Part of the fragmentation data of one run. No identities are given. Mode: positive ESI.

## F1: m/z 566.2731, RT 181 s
566.2742 37
564.3094 8
564.2462 9
548.2621 7
520.2634 16
342.1441 13
325.1182 11
324.1316 8
197.1013 11
160.0624 10
159.0594 100
156.0440 75
155.0593 39
110.0297 92

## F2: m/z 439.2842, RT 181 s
437.1979 10
437.1665 13
326.1939 35
324.2156 14
229.1322 49
212.1227 11
211.1190 90
184.1236 15
183.1204 100
126.0894 9
126.0170 10
116.0299 19
86.0492 24
70.0147 16

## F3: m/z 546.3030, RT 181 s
546.3046 100
544.2153 8
543.2435 3
385.2471 5
384.2440 22
367.2357 8
366.2316 29
313.1639 5
295.1513 2
195.0601 11
163.0068 3
147.0099 2
110.0289 2
84.0333 3

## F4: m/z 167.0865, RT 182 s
167.0870 25
152.0590 35
148.0416 49
138.0424 87
137.0352 100
133.0154 63
124.0369 19
123.0497 20
122.0432 15
121.0385 23
111.0142 17
110.0179 25
109.0339 33
106.0218 16

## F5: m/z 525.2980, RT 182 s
525.2913 40
523.2804 43
523.2516 48
523.2123 54
522.2845 18
522.1814 44
227.0909 86
214.0831 40
197.1028 43
163.0077 19
156.0456 25
120.0406 22
110.0293 100
86.0498 76

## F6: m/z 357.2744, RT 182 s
355.1556 80
298.0928 15
296.1137 15
227.0937 22
199.1534 14
181.1404 13
176.0420 14
162.0587 13
146.0265 14
126.0165 14
120.0414 19
108.0023 16
98.0526 100
86.0496 31

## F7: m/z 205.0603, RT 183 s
205.0599 85
187.0556 19
178.0570 100
163.0412 31
162.0596 13
162.0342 26
160.0438 20
146.0262 16
145.0297 53
144.0220 26
141.0343 22
117.0284 32
116.0217 27
115.0141 30

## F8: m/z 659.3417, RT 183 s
659.3411 38
657.3356 9
491.2465 13
345.1723 19
344.1696 100
316.1517 13
247.1073 8
245.1055 9
229.0958 12
227.0804 38
199.0809 17
169.0666 37
141.0673 26
120.0418 12

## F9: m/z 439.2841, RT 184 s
437.1980 25
437.1715 23
326.1937 25
229.1326 42
211.1191 87
184.1242 15
183.1205 100
167.1229 13
146.0255 13
120.0412 24
116.0299 23
110.0296 13
86.0498 23
70.0138 15

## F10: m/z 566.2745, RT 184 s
566.2724 49
564.3369 12
564.2336 16
520.2651 14
342.1450 16
325.1166 10
324.1321 7
197.1019 9
181.1411 9
160.0636 13
159.0595 88
156.0441 100
155.0595 26
110.0298 76

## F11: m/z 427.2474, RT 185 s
425.1998 13
425.1718 12
328.2090 9
225.0999 11
216.0978 7
211.1197 8
203.1134 21
198.1055 10
197.1019 73
195.0608 8
183.1210 15
169.1024 8
154.0890 9
86.0498 100

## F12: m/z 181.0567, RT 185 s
181.0574 49
150.0582 31
140.0087 13
139.0033 100
138.0183 13
136.0641 20
135.0530 19
134.0234 15
123.0290 13
122.0430 19
121.0361 21
118.0245 12
111.0026 67
83.0019 22

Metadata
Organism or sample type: Pseudomonas fluorescens
Mass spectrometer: impact HD
Run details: material: ground coffee culture extract; extract: 50% methanol in water; time: day 0
Project: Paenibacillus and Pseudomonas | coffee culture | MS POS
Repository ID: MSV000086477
